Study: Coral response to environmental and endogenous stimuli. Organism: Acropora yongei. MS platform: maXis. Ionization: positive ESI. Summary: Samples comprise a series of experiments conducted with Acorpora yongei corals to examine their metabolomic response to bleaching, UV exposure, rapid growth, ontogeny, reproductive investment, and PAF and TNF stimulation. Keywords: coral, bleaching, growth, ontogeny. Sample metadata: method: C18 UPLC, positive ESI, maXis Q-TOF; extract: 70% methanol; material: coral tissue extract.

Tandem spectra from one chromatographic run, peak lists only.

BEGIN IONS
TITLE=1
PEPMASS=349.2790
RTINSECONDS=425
93.0761 145
107.0878 151
109.0654 133
109.1052 135
123.0815 808
123.1144 121
124.0798 277
131.0859 233
135.0771 193
137.0988 239
143.0856 165
145.1019 261
147.1164 133
161.1355 119
179.1444 999
233.1913 213
288.9459 143
293.2065 663
294.2090 288
313.2560 149
337.8817 143
349.2752 191
END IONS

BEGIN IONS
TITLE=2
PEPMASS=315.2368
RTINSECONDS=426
93.0681 408
105.0705 638
106.0749 316
116.0594 368
117.0695 754
119.0857 472
120.0882 408
129.0712 276
131.0868 990
133.1016 999
143.0850 319
145.1013 631
147.0791 215
147.1177 325
155.0866 325
157.1012 432
158.1057 297
159.1160 729
171.1159 628
173.1289 487
185.1367 346
223.1520 279
END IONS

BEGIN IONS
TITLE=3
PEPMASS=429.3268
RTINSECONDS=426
96.0564 121
195.9485 103
204.0112 92
214.9122 86
230.0401 107
267.2580 88
270.9406 88
279.1455 95
280.0939 103
294.9066 103
297.1116 97
311.3043 119
312.2979 123
317.1780 119
327.9001 97
330.9053 97
347.8719 107
350.9521 88
362.9764 117
370.8790 117
413.2567 99
429.3205 999
END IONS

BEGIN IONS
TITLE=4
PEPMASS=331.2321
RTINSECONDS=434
105.0704 275
117.0710 500
119.0829 267
123.0799 187
128.0620 197
131.0854 999
133.1025 224
135.0784 160
141.0717 162
143.0862 228
145.1009 256
147.0829 174
147.1161 185
155.0841 183
157.1013 219
159.1153 172
167.0873 166
179.0943 154
183.1178 191
197.1281 199
199.1157 178
239.1786 142
END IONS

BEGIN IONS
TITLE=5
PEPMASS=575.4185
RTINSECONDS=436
137.0236 105
180.9340 119
220.9290 121
289.1389 75
317.9478 85
353.2059 122
354.2184 96
355.2116 87
371.1552 98
371.1820 75
415.1768 85
425.2820 87
441.0166 92
453.6905 99
463.8440 71
472.7891 71
474.8425 90
478.9974 90
523.2069 73
530.8046 89
548.2499 108
575.4139 999
END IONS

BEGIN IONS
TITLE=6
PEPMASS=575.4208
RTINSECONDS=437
289.9684 101
303.1833 94
305.9131 104
324.8692 74
333.2409 101
353.1964 78
360.8335 99
388.1069 103
418.8831 64
420.8528 71
448.8454 72
462.2421 81
462.7471 113
471.1589 72
511.8025 67
527.1472 85
529.8281 108
531.3455 104
532.2037 71
550.3766 65
573.2917 74
575.4156 999
END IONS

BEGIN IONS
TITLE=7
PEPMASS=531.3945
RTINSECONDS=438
107.9731 812
141.1472 593
158.9601 546
161.0975 796
174.8607 546
200.9696 781
226.1267 593
324.9013 609
362.1728 562
366.9225 734
367.1768 703
378.8161 765
380.8213 796
404.8505 999
416.8406 828
425.2775 828
432.8626 625
456.8833 609
467.8253 703
515.1213 765
523.1335 781
524.7826 593
END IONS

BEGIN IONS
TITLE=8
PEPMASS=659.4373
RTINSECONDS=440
226.9655 19
321.8843 19
327.1916 21
329.2101 176
330.1309 21
352.7363 21
353.2094 999
353.2635 21
354.2125 233
355.2142 33
356.2247 22
383.1823 18
415.1886 20
415.8823 20
416.8366 24
449.8239 17
478.8053 17
519.8704 19
542.1619 21
552.7646 20
608.7220 19
623.0845 20
END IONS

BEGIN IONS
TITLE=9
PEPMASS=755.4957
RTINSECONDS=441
128.9596 33
133.0368 36
288.9215 39
353.1403 36
353.2079 999
354.2090 304
354.2744 33
355.2122 36
403.3018 33
404.2990 34
421.2908 46
422.3022 34
425.2652 202
427.1965 38
427.2623 33
432.8380 30
548.8183 31
570.7975 33
594.7750 44
618.7456 29
628.7415 41
642.7659 33
END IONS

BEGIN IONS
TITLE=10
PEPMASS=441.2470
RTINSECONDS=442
235.1178 753
254.9615 999
261.1250 835
267.2841 684
274.9189 534
284.2729 547
284.8771 903
294.1791 684
319.1951 931
322.8922 657
324.8657 753
326.8560 848
327.2375 684
342.8274 575
344.1921 821
344.8423 684
349.8643 917
361.1815 684
370.8637 821
375.1918 876
376.8010 534
419.1602 520
END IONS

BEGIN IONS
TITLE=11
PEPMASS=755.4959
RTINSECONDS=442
218.9190 91
218.9455 77
234.0540 72
267.1182 72
277.1044 105
330.9489 98
353.2075 999
354.2119 296
421.2939 72
425.2720 94
426.2716 80
442.2879 75
526.2566 82
568.1713 79
644.8263 65
662.7634 86
690.0965 75
708.4312 65
709.4750 72
751.0864 84
752.5270 91
755.4890 77
END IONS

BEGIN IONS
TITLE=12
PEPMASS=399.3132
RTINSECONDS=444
100.9664 91
125.0569 63
135.0041 97
194.9327 86
233.0651 93
237.9209 68
276.8952 66
287.0743 75
295.1932 74
300.1893 66
304.8901 74
306.9159 82
307.2228 75
311.1210 108
370.8515 61
396.8629 74
397.4657 74
399.3090 999
END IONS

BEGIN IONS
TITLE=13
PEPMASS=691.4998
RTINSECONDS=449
226.9479 69
289.9265 118
339.1490 98
354.2127 90
355.2287 100
356.9055 73
357.2417 999
358.2408 534
358.8821 66
359.2520 93
371.1708 69
381.2610 88
413.1723 64
413.2734 100
431.0848 64
459.8838 71
486.7821 71
559.1145 76
578.8763 68
580.8220 66
629.4155 76
689.4752 85
END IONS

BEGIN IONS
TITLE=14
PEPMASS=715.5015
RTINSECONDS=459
226.9536 56
315.1750 74
355.2234 999
356.2267 378
357.2375 73
379.2260 253
380.2308 215
381.2269 108
383.2601 284
383.3189 70
386.2408 64
490.2961 60
508.8846 65
531.8732 80
552.3018 58
554.7860 64
578.7894 65
590.8356 66
609.3215 56
613.1347 58
646.7277 61
669.3220 55
END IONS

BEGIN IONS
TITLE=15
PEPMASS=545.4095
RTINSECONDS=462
165.0522 148
211.0907 124
213.0812 145
214.9270 105
230.9279 99
239.1141 153
251.0585 142
292.8952 158
306.8783 105
310.9288 150
332.8526 142
378.8631 107
382.8713 115
424.4823 166
456.8245 107
458.7960 129
479.8124 110
484.8169 99
500.7649 156
530.1906 102
536.7637 185
545.4044 999
END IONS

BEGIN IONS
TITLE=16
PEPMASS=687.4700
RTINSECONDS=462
66.0534 132
206.0889 116
220.9290 112
254.1266 125
309.1976 114
337.2787 142
353.2174 118
355.2265 999
356.2277 488
418.8794 142
466.7892 112
466.8536 109
504.4190 135
506.8445 105
530.8002 118
556.2427 109
574.8038 102
591.3974 102
592.9665 123
609.3418 105
627.4048 105
635.3458 114
END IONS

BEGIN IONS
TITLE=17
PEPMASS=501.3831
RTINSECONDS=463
158.9595 617
175.9944 629
201.0714 690
213.0724 740
226.9538 506
237.1057 752
263.1100 740
301.8751 666
311.8875 481
325.1350 962
332.8816 604
341.8775 629
357.1536 715
370.8563 999
373.8247 506
380.8614 493
404.8605 666
410.7848 592
425.8734 641
444.8659 728
469.8383 518
475.8145 629
END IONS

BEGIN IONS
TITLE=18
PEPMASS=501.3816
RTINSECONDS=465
90.9742 177
158.9624 119
170.0236 133
177.0838 122
190.9524 143
226.9537 143
277.0779 126
279.9176 136
295.1939 156
305.1723 163
328.8596 133
347.0114 136
355.1554 129
359.0968 224
386.8339 163
386.8848 217
395.1370 197
396.8954 136
411.0388 136
436.8138 119
439.2547 122
501.3780 999
END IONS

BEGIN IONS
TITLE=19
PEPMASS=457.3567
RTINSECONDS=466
189.1416 152
229.1024 111
263.1227 111
283.1499 140
295.2041 160
313.2080 157
324.8944 128
331.2314 97
332.2136 157
349.0125 94
349.2393 77
380.1772 114
387.1940 56
398.2009 106
402.3138 73
411.2849 46
413.8842 109
416.2520 114
429.8415 106
451.8272 63
454.3180 92
457.3514 999
END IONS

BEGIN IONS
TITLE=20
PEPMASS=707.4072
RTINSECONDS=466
247.1196 114
315.1575 93
327.1835 134
353.2115 137
353.2577 95
362.1656 121
378.3349 93
379.2504 124
429.3300 124
490.7944 101
501.1656 126
544.9045 145
554.8165 129
563.0880 106
575.7295 106
594.0765 124
607.2455 142
633.7813 121
635.0696 103
660.7873 139
704.4535 108
707.3979 999
END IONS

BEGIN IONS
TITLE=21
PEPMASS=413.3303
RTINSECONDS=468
149.0115 686
179.1421 701
183.2273 820
188.9254 909
203.0459 686
204.9332 671
206.9181 656
216.9916 656
245.0061 999
289.1218 835
313.2074 954
316.8484 716
318.8994 895
332.2172 909
336.8582 671
355.2302 746
357.0254 731
367.1989 850
368.2069 760
368.8737 775
379.8279 760
397.2363 760
END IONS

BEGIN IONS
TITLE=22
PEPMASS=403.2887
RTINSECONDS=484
138.0085 117
149.1307 95
150.0483 109
152.0810 99
179.1516 117
192.1148 121
200.1272 115
214.9182 119
232.9320 97
259.2440 125
266.8972 115
268.1016 97
306.1083 123
331.2714 97
344.8351 109
349.1911 95
363.2868 416
363.7354 103
364.2990 117
385.2737 999
386.2751 591
387.2772 305
END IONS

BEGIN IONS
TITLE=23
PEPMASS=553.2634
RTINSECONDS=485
128.9508 79
185.0939 72
191.1095 91
203.1569 106
229.0817 118
278.9233 124
301.1774 75
350.8820 97
379.2704 63
404.2168 59
418.8717 84
419.1813 74
419.2751 84
421.2048 77
424.8190 84
452.8333 82
463.8018 95
515.8184 95
529.0004 104
550.6392 61
551.4193 106
553.2583 999
END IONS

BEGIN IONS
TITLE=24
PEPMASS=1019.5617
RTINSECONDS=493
158.9656 140
226.9542 213
356.9135 98
379.1620 126
381.3275 123
383.2069 95
383.2526 999
383.2953 298
385.0274 123
385.2511 118
540.9131 101
659.2966 188
660.3028 188
676.2563 135
676.9345 104
713.3144 112
849.2205 219
867.7514 104
868.6251 101
919.8000 95
954.5438 109
1014.7433 115
END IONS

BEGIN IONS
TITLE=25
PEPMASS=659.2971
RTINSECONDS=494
228.9551 999
237.1058 753
253.0903 623
270.9737 593
279.1924 593
320.8895 666
359.2631 840
361.1933 637
384.9811 985
401.2133 651
454.8446 985
454.8913 521
462.8334 637
476.8138 623
510.8357 681
514.7655 521
520.8111 608
536.8424 507
545.7834 637
595.0865 492
595.7858 565
657.4108 623
END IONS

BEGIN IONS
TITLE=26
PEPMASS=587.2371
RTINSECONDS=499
216.9188 44
279.1195 48
313.2038 44
322.8679 46
360.8872 45
419.2670 39
420.2455 43
423.9500 51
429.2979 43
467.2499 38
483.2187 48
483.2309 38
485.2295 50
499.1947 40
512.2215 43
513.2048 45
528.1883 60
528.2164 84
543.2380 130
543.2845 45
544.2350 70
587.2313 999
END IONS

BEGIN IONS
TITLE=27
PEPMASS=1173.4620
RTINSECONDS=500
212.1181 44
585.5662 54
587.2327 999
587.3494 93
587.5037 47
588.2366 439
589.2029 42
589.2497 282
594.7423 39
625.4381 108
727.4261 96
920.9771 106
943.9482 52
953.7874 64
969.0723 79
970.3179 56
1020.6792 91
1048.9561 91
1059.2620 79
1076.6200 206
1086.3389 101
1091.2639 133
END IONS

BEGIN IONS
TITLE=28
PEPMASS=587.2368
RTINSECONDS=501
158.9632 47
199.0901 50
246.9389 67
249.0952 58
250.1769 59
298.8922 61
313.2041 47
336.8849 57
405.2943 49
452.8231 48
462.8300 64
483.2229 81
484.2212 51
492.8260 51
511.2006 51
514.2454 56
517.2574 45
528.1938 48
543.2384 69
544.2326 105
552.7527 46
587.2285 999
END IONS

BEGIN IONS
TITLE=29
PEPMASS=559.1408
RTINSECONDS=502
137.0519 186
157.0993 176
158.9657 134
201.1037 138
204.9481 220
220.9339 155
224.9320 193
226.9483 183
239.9154 165
240.9184 148
251.1441 152
288.9268 548
366.8705 176
370.2288 207
396.4683 183
404.2332 138
432.8102 145
490.8221 172
500.8416 169
543.1327 141
552.4578 145
559.1364 999
END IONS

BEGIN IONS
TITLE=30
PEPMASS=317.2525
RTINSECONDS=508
91.0579 389
105.0709 469
107.0849 569
108.0872 321
115.0550 453
117.0721 758
119.0844 787
121.1030 771
131.0851 623
133.0670 370
133.1014 694
135.1178 999
145.1015 350
147.1173 424
148.1216 379
161.1352 507
171.1125 366
173.1356 967
175.1167 308
175.1489 308
183.1216 334
267.2114 328
END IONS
